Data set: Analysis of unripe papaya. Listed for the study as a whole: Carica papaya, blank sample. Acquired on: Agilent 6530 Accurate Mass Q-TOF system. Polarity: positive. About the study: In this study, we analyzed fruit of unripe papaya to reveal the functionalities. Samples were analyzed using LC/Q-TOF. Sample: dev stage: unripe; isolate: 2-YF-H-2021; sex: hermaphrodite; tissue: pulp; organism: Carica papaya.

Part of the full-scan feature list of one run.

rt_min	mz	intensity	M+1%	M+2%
29.64	293.208	1.5e3	-	-
29.64	168.049	1.9e3	-	-
29.65	320.243	1.4e3	-	-
29.66	311.220	2.0e3	23	-
29.66	172.094	1.3e3	-	-
29.67	270.170	1.3e3	-	-
29.68	118.085	1.4e3	-	-
29.69	427.815	1.3e3	-	-
29.71	199.168	1.7e3	-	-
29.72	236.220	2.0e3	-	-
29.72	219.193	3.6e3	18	-
29.77	261.108	2.5e3	-	-
29.77	268.160	1.4e3	-	-
29.78	418.797	1.7e3	-	-
29.78	304.300	1.4e3	-	-
29.78	575.507	1.3e3	-	-
29.79	149.058	3.9e3	15	-
29.79	836.585	2.0e3	-	-
29.79	284.184	2.5e3	-	-
29.80	197.095	1.8e3	-	-
29.80	268.160	2.0e3	-	-
29.80	125.986	1.7e3	-	-
29.81	172.097	1.5e3	-	-
29.82	228.197	1.7e3	-	-
29.83	304.297	1.6e3	-	-
29.88	199.167	1.5e3	-	-
29.89	792.562	3.7e3	45	-
29.89	396.786	2.0e3	-	-
29.89	575.500	1.7e3	-	-
29.92	171.147	1.8e3	-	-
29.92	267.159	1.7e3	-	-
29.98	383.785	1.3e3	-	-
29.98	749.540	3.4e3	-	-
29.98	149.023	1.3e3	-	-
29.99	383.286	3.6e3	-	-
29.99	438.372	1.3e3	-	-
30.00	437.370	3.4e3	-	-
30.00	383.789	1.5e3	-	-
30.00	279.157	1.5e3	-	-
30.00	311.222	1.3e3	-	-
30.01	356.351	1.7e3	-	-
30.04	237.183	1.4e3	-	-
30.04	286.235	1.7e3	-	-
30.05	219.177	1.5e3	-	-
30.05	261.106	2.0e3	-	-
30.06	293.209	3.8e3	-	-
30.07	59.052	1.3e3	-	-
30.07	172.097	1.8e3	-	-
30.07	405.794	1.4e3	-	-
30.08	342.259	1.4e3	-	-
30.08	311.218	2.4e3	-	-
30.09	328.248	1.5e3	-	-
30.09	325.199	2.6e3	-	-
30.09	355.228	1.7e3	-	-
30.10	419.301	2.0e3	-	-
30.11	449.326	1.8e3	-	-
30.13	229.142	3.5e3	-	-
30.15	261.109	2.7e3	-	-
30.15	661.493	2.7e3	-	-
30.16	199.167	1.3e3	-	-
30.18	316.278	1.4e3	-	-
30.18	471.335	1.4e3	-	-
30.19	386.193	2.5e3	-	-
30.19	291.192	1.3e3	-	-
30.19	117.089	1.3e3	-	-
30.23	228.194	1.6e3	-	-
30.24	356.348	1.9e3	-	-
30.25	784.577	1.9e3	43	-
30.27	316.280	1.4e3	-	-
30.27	427.313	1.7e3	-	-
30.28	356.350	2.1e3	-	-
30.28	172.097	1.5e3	-	-
30.29	405.296	1.5e3	61	-
30.30	783.567	2.1e3	-	-
30.32	403.358	3.6e3	20	-
30.33	228.194	1.7e3	-	-
30.34	783.575	1.8e3	-	-
30.34	168.050	1.5e3	-	-
30.34	759.568	1.4e3	37	-
30.34	427.310	1.4e3	-	-
30.35	267.173	2.8e3	21	-
30.35	405.303	2.0e3	-	-
30.35	458.313	1.4e3	-	-
30.37	59.053	1.3e3	-	-
30.38	172.099	1.6e3	-	-
30.39	782.564	3.6e3	-	-
30.39	296.258	1.3e3	-	-
30.40	228.198	1.9e3	-	-
30.40	405.297	1.3e3	-	-
30.40	922.010	1.3e3	-	-
30.42	427.312	1.6e3	-	-
30.42	199.169	1.3e3	-	-
30.43	228.194	1.5e3	-	-
30.43	405.300	1.3e3	-	-
30.44	759.572	1.4e3	-	-
30.45	227.218	2.0e3	-	-
30.46	427.320	1.4e3	42	-
30.46	296.259	1.5e3	-	-
30.47	782.573	4.1e3	50	-
30.48	427.314	1.3e3	-	-
30.49	758.575	2.2e3	-	-
30.50	117.092	1.6e3	-	-
30.50	391.284	1.3e3	-	-
30.51	207.170	1.9e3	-	-
30.51	427.311	1.6e3	-	-
30.54	280.236	3.7e3	25	-
30.54	59.054	1.4e3	-	-
30.55	405.305	1.6e3	-	-
30.56	151.035	2.7e3	-	-
30.56	758.565	2.9e3	-	-
30.57	171.148	2.0e3	-	-
30.59	316.283	2.3e3	-	-
30.59	427.311	1.4e3	-	-
30.59	199.167	1.4e3	-	-
30.60	485.386	3.9e3	-	-
30.60	759.572	1.4e3	-	-
30.62	427.319	1.4e3	-	-
30.63	172.099	1.6e3	-	-
30.64	575.499	1.7e3	50	-
30.65	449.327	1.4e3	-	-
30.66	172.096	1.7e3	-	-
30.67	427.310	1.4e3	-	-
30.68	528.409	1.7e3	-	-
30.73	337.212	2.1e3	-	-
30.73	337.215	2.1e3	-	-
30.74	528.406	1.8e3	-	-
30.77	328.081	1.4e3	-	-
30.78	219.178	1.3e3	-	-
30.78	427.315	1.4e3	-	-
30.79	114.091	1.8e3	-	-
30.80	130.158	3.2e3	-	-
30.80	172.098	1.5e3	-	-
30.81	226.213	2.2e3	-	-
30.81	222.097	2.0e3	-	-
30.81	379.302	1.5e3	-	-
30.81	158.152	2.0e3	-	-
30.81	521.323	1.4e3	50	-
30.82	419.308	1.7e3	-	-
30.82	397.332	3.1e3	25	-
30.82	279.228	2.4e3	-	-
30.83	358.118	2.3e3	-	-
30.86	428.370	2.8e3	32	-
30.87	419.313	1.6e3	-	-
30.87	441.342	1.3e3	-	-
30.90	499.311	1.5e3	64	-
30.91	419.311	1.5e3	-	-
30.91	127.022	1.8e3	-	-
30.92	335.276	4.1e3	26	-
30.93	405.297	1.3e3	36	-
30.94	172.096	1.9e3	-	-
30.95	59.054	1.4e3	-	-
30.95	427.312	1.3e3	-	-
30.96	353.299	1.4e3	-	-
30.98	295.224	2.5e3	-	-
30.98	277.213	1.7e3	-	-
31.01	264.251	2.2e3	-	-
31.01	391.282	1.3e3	-	-
31.02	171.147	2.1e3	-	-
31.02	261.204	1.3e3	-	-
31.03	461.329	1.5e3	-	-
31.04	465.280	2.5e3	-	-
31.04	481.252	1.7e3	-	-
31.05	460.323	4.4e3	-	-
31.07	785.582	1.3e3	-	-
31.08	107.070	1.8e3	-	-
31.09	193.151	1.6e3	-	-
31.10	441.333	1.3e3	-	-
31.11	270.167	1.4e3	-	-
31.12	493.346	3.8e3	34	-
31.12	317.196	2.3e3	-	-
31.12	89.059	1.5e3	-	-
31.12	466.334	3.3e3	31	-
31.13	457.274	2.2e3	-	-
31.13	155.069	1.5e3	-	-
31.14	473.247	1.7e3	-	-
31.16	257.188	1.3e3	-	-
31.18	235.167	2.9e3	-	-
31.19	410.344	1.3e3	-	-
31.20	317.204	2.7e3	-	-
31.20	59.057	1.3e3	-	-
31.21	249.184	3.6e3	22	16
31.21	440.354	1.5e3	-	-
31.21	179.141	1.3e3	-	-
31.22	326.266	2.2e3	-	-
31.22	270.170	1.3e3	-	-
31.27	405.298	1.5e3	-	-
31.28	199.167	1.3e3	-	-
31.28	311.162	4.0e3	-	-
31.31	130.049	1.9e3	-	-
31.35	193.144	1.4e3	-	-
31.35	391.278	1.4e3	-	-
31.38	666.429	2.4e3	48	-
31.38	391.282	1.7e3	30	-
31.39	322.291	1.4e3	-	-
31.39	270.167	1.4e3	-	-
31.42	172.096	1.9e3	-	-
31.47	326.266	3.4e3	28	-
31.47	270.170	1.4e3	-	-
31.47	465.279	1.3e3	-	-
31.47	425.287	1.6e3	-	-
